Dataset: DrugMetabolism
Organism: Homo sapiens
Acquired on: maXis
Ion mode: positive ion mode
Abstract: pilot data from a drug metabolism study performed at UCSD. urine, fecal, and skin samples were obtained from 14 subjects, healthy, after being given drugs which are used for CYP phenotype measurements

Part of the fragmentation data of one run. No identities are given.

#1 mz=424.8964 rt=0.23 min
90.9789; 0.196
96.9204; 0.234
191.0402; 0.239
191.0771; 0.382
219.0858; 0.206
220.9360; 0.382
226.9539; 0.188
232.8972; 0.410
288.9226; 0.731
381.0256; 1.000

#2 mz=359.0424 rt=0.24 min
96.9182; 0.031
112.8949; 0.099
199.9914; 0.041
204.0210; 0.034
240.9589; 0.043
269.0459; 0.266
287.0602; 0.039
301.0436; 0.082
315.0528; 0.063
359.0449; 1.000

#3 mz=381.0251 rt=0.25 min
80.9469; 0.190
149.9899; 0.067
164.9295; 0.122
203.0521; 1.000
204.0542; 0.072
206.8913; 0.126
207.0112; 0.085
335.0195; 0.081
337.0313; 0.123
381.0272; 0.669

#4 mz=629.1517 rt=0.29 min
315.0810; 0.109
337.0613; 1.000
338.0655; 0.147
629.1528; 0.067

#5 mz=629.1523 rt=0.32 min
315.0813; 0.117
337.0626; 1.000
338.0656; 0.117
629.1506; 0.064

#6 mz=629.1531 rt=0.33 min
315.0796; 0.114
337.0627; 1.000
338.0648; 0.131
339.0636; 0.030
629.1531; 0.067

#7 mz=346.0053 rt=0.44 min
98.0813; 0.122
112.1022; 0.132
130.9665; 0.151
154.0203; 0.164
162.9804; 0.141
169.0318; 0.129
182.0805; 0.225
193.0135; 0.119
284.9873; 0.132
302.0252; 1.000

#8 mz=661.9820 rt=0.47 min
228.0764; 0.090
315.0798; 1.000
332.0492; 0.101
369.0078; 0.164
381.0316; 0.111
509.0245; 0.103
520.9511; 0.098
558.9717; 0.090
622.0245; 0.212
660.0035; 0.180

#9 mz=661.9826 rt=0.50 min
315.0830; 1.000
316.0738; 0.197
359.0314; 0.163
369.0052; 0.110
375.0137; 0.197
456.0417; 0.127
622.0338; 0.207
647.1014; 0.113
659.9802; 0.653
660.0701; 0.127

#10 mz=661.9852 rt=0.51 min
315.0801; 1.000
324.0092; 0.115
337.0628; 0.104
404.1095; 0.094
450.9879; 0.091
508.5453; 0.120
535.8694; 0.104
539.9332; 0.096
622.0318; 0.276
659.9837; 0.630

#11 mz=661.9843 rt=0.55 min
315.0790; 1.000
316.0828; 0.141
365.9759; 0.087
368.9731; 0.101
374.9744; 0.097
400.8116; 0.117
443.0217; 0.097
622.0275; 0.252
653.8513; 0.114
659.9636; 0.097

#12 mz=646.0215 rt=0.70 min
164.9195; 0.069
247.0399; 0.064
294.1037; 0.052
315.0804; 0.052
353.0377; 0.052
364.0015; 0.048
371.0575; 0.091
458.9868; 0.052
558.9033; 0.048
644.0070; 1.000

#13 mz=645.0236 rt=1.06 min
202.9912; 0.918
374.9380; 0.595
383.0015; 0.675
422.0323; 0.729
467.7898; 0.675
517.8938; 0.540
526.9872; 0.595
544.9379; 1.000
550.8908; 0.865
603.9661; 0.675

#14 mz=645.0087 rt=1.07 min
317.2153; 0.394
404.8231; 0.282
524.9968; 0.521
531.8759; 0.451
565.9998; 0.563
581.1649; 0.254
645.0172; 1.000

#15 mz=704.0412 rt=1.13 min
225.9412; 0.050
226.0361; 0.036
474.9032; 0.042
518.9306; 0.044
529.2533; 0.051
567.3876; 0.042
644.0092; 1.000
645.0142; 0.115
664.8875; 0.031

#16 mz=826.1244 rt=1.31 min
146.0612; 0.079
188.0728; 0.157
205.0972; 0.163
228.9035; 0.053
249.0678; 0.068
546.9246; 0.047
622.0297; 1.000
623.0314; 0.188
709.0037; 0.042
710.3654; 0.043

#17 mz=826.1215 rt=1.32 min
188.0694; 0.130
205.1004; 0.193
540.0009; 0.143
547.1418; 0.098
622.0308; 1.000
622.1719; 0.086
623.0294; 0.245
654.9465; 0.109
704.9588; 0.077
718.3243; 0.077

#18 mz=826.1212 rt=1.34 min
117.0556; 0.054
188.0730; 0.141
205.0544; 0.054
205.0967; 0.300
267.0058; 0.058
472.9388; 0.050
541.0010; 0.050
622.0306; 1.000
623.0352; 0.094
631.8752; 0.051

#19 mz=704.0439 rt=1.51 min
84.0788; 0.065
270.9759; 0.063
428.8804; 0.049
517.7386; 0.044
558.9430; 0.058
643.9467; 0.070
644.0095; 1.000
645.0269; 0.230
666.3436; 0.054
685.9569; 0.082

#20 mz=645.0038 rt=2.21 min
278.8935; 0.494
480.8074; 0.188
486.0125; 0.412
514.8717; 0.259
538.9567; 0.318
540.8795; 0.388
557.9962; 0.212
581.3841; 0.365
622.0236; 0.200
645.0092; 1.000

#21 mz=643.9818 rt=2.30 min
262.9192; 0.881
344.8793; 0.452
354.1955; 0.619
383.0061; 0.405
438.9424; 0.571
497.8112; 0.548
530.0161; 0.452
591.0311; 0.429
641.4990; 1.000

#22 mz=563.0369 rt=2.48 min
157.0343; 0.054
234.9348; 0.066
238.0146; 0.094
293.0139; 1.000
294.0156; 0.143
295.0155; 0.112
308.0945; 0.051
311.0297; 0.080
431.3168; 0.057
558.9459; 0.075

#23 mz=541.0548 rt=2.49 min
156.0113; 0.352
229.9343; 0.113
231.0777; 0.108
271.0310; 1.000
272.0328; 0.108
310.9745; 0.218
388.9373; 0.186
430.4194; 0.140
468.4442; 0.116
480.9573; 0.157

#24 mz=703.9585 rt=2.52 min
121.0306; 0.078
173.1165; 0.061
201.1226; 0.085
274.0934; 0.144
286.1393; 0.052
509.2694; 0.055
542.9019; 0.055
607.6688; 0.058
644.0081; 1.000
645.0049; 0.124

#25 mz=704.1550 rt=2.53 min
83.0231; 0.135
186.0750; 0.143
204.0872; 0.165
382.9242; 0.097
410.2248; 0.132
584.9289; 0.097
643.9413; 0.154
644.0073; 1.000
645.0099; 0.192
646.0056; 0.143

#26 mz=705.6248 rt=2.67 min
173.1239; 0.105
470.9938; 0.048
558.8871; 0.043
594.8981; 0.046
611.0277; 0.075
643.8842; 0.050
644.0134; 1.000
645.0127; 0.191
646.0002; 0.044
661.9893; 0.043

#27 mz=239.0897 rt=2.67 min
87.0263; 0.110
120.0814; 0.096
174.9996; 0.101
176.1159; 0.076
177.0284; 0.065
196.8602; 0.090
239.0898; 1.000

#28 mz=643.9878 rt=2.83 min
200.1544; 0.786
225.0972; 0.834
432.9374; 0.881
441.2028; 1.000
522.1780; 0.953
554.8392; 0.786
570.0471; 0.905
605.8433; 1.000
627.2343; 0.786
641.3188; 0.881

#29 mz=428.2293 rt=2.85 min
255.1021; 0.147
257.8801; 0.127
272.0287; 0.157
300.9070; 0.147
368.9766; 0.170
375.0077; 0.117
399.6666; 0.120
417.2344; 0.133
425.7225; 0.163
428.2327; 1.000

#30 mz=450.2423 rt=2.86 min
234.1533; 0.213
248.8158; 0.140
258.8830; 0.162
267.1204; 0.265
283.1802; 0.177
312.9944; 0.213
317.9611; 0.265
337.9061; 0.243
354.2724; 0.147
450.2460; 1.000

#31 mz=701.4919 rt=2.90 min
84.0818; 0.104
237.0353; 0.095
383.6962; 0.095
390.9065; 0.095
459.9731; 0.101
499.9140; 0.113
638.0344; 0.095
644.0075; 1.000
645.0203; 0.165
701.5019; 0.376

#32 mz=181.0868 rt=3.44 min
81.0696; 0.113
135.0815; 0.142
139.0395; 0.053
153.0563; 0.098
181.0873; 1.000

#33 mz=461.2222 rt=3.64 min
172.9446; 0.128
183.7979; 0.131
184.1747; 0.146
215.1080; 0.113
243.1400; 0.238
267.1712; 0.244
285.1873; 1.000
286.1913; 0.259
287.1961; 0.146
365.9870; 0.131

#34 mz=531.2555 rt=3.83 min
188.1225; 0.061
302.1212; 0.037
309.1841; 0.288
355.1870; 1.000
356.1915; 0.184
387.7908; 0.034
388.2222; 0.045
408.9901; 0.036
482.9938; 0.039
485.2122; 0.097

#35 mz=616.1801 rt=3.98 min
288.9290; 0.138
468.8949; 0.179
498.1467; 0.170
540.0067; 0.167
558.0164; 0.131
558.1567; 0.212
559.2872; 0.128
560.9462; 0.131
584.5022; 0.173
616.1824; 1.000

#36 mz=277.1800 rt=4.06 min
100.9555; 0.091
212.9809; 0.094
223.0110; 0.097
247.9269; 0.105
277.1783; 1.000

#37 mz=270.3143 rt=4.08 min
170.9837; 0.767
182.0239; 1.000
187.2262; 0.605
211.1494; 0.535
252.2140; 0.791
257.0791; 0.791

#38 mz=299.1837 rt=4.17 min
139.8867; 0.083
161.1323; 0.083
171.1127; 0.075
191.1818; 0.072
197.9102; 0.068
219.8666; 0.077
244.8628; 0.088
253.1765; 0.114
269.9481; 0.068
299.1845; 1.000

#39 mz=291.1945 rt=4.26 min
132.0654; 0.480
137.0641; 0.580
217.8700; 0.560
221.8811; 0.540
239.1198; 0.620
260.8434; 0.680
268.1340; 1.000
280.9188; 0.620
283.9144; 0.400
288.9940; 0.520

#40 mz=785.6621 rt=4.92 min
184.0746; 1.000
185.0755; 0.063
217.0387; 0.063
343.2320; 0.066
550.5372; 0.070
641.5898; 0.059
664.9791; 0.054
737.4957; 0.068
744.4058; 0.078
785.6593; 0.145

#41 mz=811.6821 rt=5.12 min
146.9845; 0.045
184.0747; 1.000
185.0773; 0.101
276.1200; 0.056
305.1544; 0.039
625.5852; 0.045
628.4332; 0.046
630.8788; 0.042
647.0554; 0.042
740.9106; 0.041

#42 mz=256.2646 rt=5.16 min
95.0811; 0.080
135.1204; 0.091
139.1157; 0.084
163.9442; 0.086
190.0013; 0.175
217.0559; 0.140
219.2094; 0.121
220.2145; 0.082
233.8986; 0.259
256.2655; 1.000

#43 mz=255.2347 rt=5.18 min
97.0647; 0.673
98.1055; 0.959
141.9766; 0.694
164.1530; 0.877
189.9998; 0.653
191.9958; 0.714
222.8972; 1.000
231.0385; 0.653
231.9199; 0.673
246.8909; 0.755

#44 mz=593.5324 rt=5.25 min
133.0660; 0.091
279.2275; 0.113
341.2548; 0.078
359.2657; 0.084
425.3138; 0.107
573.3986; 0.080
575.5259; 0.146
576.5280; 0.123
590.4554; 0.130
593.5327; 1.000

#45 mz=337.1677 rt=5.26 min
171.0025; 0.088
171.0355; 0.086
189.0087; 0.083
199.0256; 0.144
215.0214; 0.097
225.0398; 0.236
231.0273; 0.083
239.0615; 0.115
335.1559; 0.156
337.1664; 1.000

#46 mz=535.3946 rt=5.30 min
227.1782; 0.134
264.0626; 0.119
335.3009; 0.119
339.2487; 0.145
503.4082; 0.148
519.3942; 0.116
532.3967; 0.139
533.3796; 0.142
533.4573; 0.125
535.3990; 1.000

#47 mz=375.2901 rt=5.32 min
181.1268; 0.118
222.1949; 0.091
259.0685; 0.097
260.8676; 0.124
332.8275; 0.091
333.1816; 0.167
334.1670; 0.103
335.1503; 0.121
337.1778; 0.121
375.2875; 1.000

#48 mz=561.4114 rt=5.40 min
162.0569; 0.691
212.8285; 0.873
221.0829; 0.636
282.2780; 1.000
327.3376; 0.782
340.1919; 0.963
413.3026; 0.636
482.2761; 0.618
559.3076; 0.745
559.5184; 0.818

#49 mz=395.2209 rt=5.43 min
158.9953; 0.276
173.0116; 0.689
191.0018; 0.297
313.1674; 0.663
331.1786; 1.000
349.1878; 0.913
353.2886; 0.382
367.2047; 0.731
369.1968; 0.353
372.2141; 0.666

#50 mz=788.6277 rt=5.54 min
184.0736; 1.000
785.6603; 0.110
786.6088; 0.066
786.6533; 0.055
788.6175; 0.255

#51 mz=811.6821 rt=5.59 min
143.0144; 0.031
162.9086; 0.048
183.9567; 0.044
184.0734; 1.000
186.0794; 0.032
196.1256; 0.032
327.2765; 0.034
627.5281; 0.038
791.0013; 0.035
811.6740; 0.331

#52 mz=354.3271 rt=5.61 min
97.0398; 0.158
117.0718; 0.192
243.2181; 0.109
256.2188; 0.112
295.2884; 0.148
313.2907; 0.312
314.2993; 0.127
323.1289; 0.117
331.3033; 1.000
349.3164; 0.153

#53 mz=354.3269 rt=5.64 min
77.0071; 0.116
99.0612; 0.145
115.0723; 0.111
131.0898; 0.167
135.0832; 0.158
295.2888; 0.128
313.2893; 0.202
331.3051; 1.000
333.3132; 0.138
333.8227; 0.138

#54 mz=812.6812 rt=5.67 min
184.0734; 1.000
185.0751; 0.106
810.5974; 0.113

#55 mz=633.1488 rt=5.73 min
223.0666; 0.058
225.0597; 0.044
282.0594; 0.033
299.0785; 0.033
356.0690; 0.032
356.1446; 0.028
357.0630; 0.048
372.1006; 0.047
373.1029; 0.087
633.1509; 1.000

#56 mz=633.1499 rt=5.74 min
224.0755; 0.027
225.0554; 0.033
331.3133; 0.035
356.0700; 0.086
357.0617; 0.041
371.1085; 0.069
372.0992; 0.035
373.1030; 0.075
374.1036; 0.065
633.1473; 1.000

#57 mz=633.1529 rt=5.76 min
267.0013; 0.094
306.1026; 0.101
323.0978; 0.123
332.1072; 0.298
343.1006; 0.302
359.0737; 0.103
373.0931; 0.142
630.2469; 0.214
631.4567; 0.133
633.1536; 1.000

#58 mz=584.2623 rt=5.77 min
286.1321; 0.150
287.1357; 0.032
299.1396; 1.000
300.1426; 0.179
584.2623; 0.328

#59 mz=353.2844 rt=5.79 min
77.0042; 0.157
93.0365; 0.112
131.0965; 0.115
145.0982; 0.115
260.0303; 0.120
293.1329; 0.165
313.2935; 0.193
314.3081; 0.112
331.3019; 1.000
351.1896; 0.138

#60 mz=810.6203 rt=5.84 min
184.0744; 1.000
311.2878; 0.038
465.2422; 0.035
499.4107; 0.048
628.5301; 0.039
748.5529; 0.060
751.5527; 0.037
793.6494; 0.062
807.6449; 0.069
810.6152; 0.100
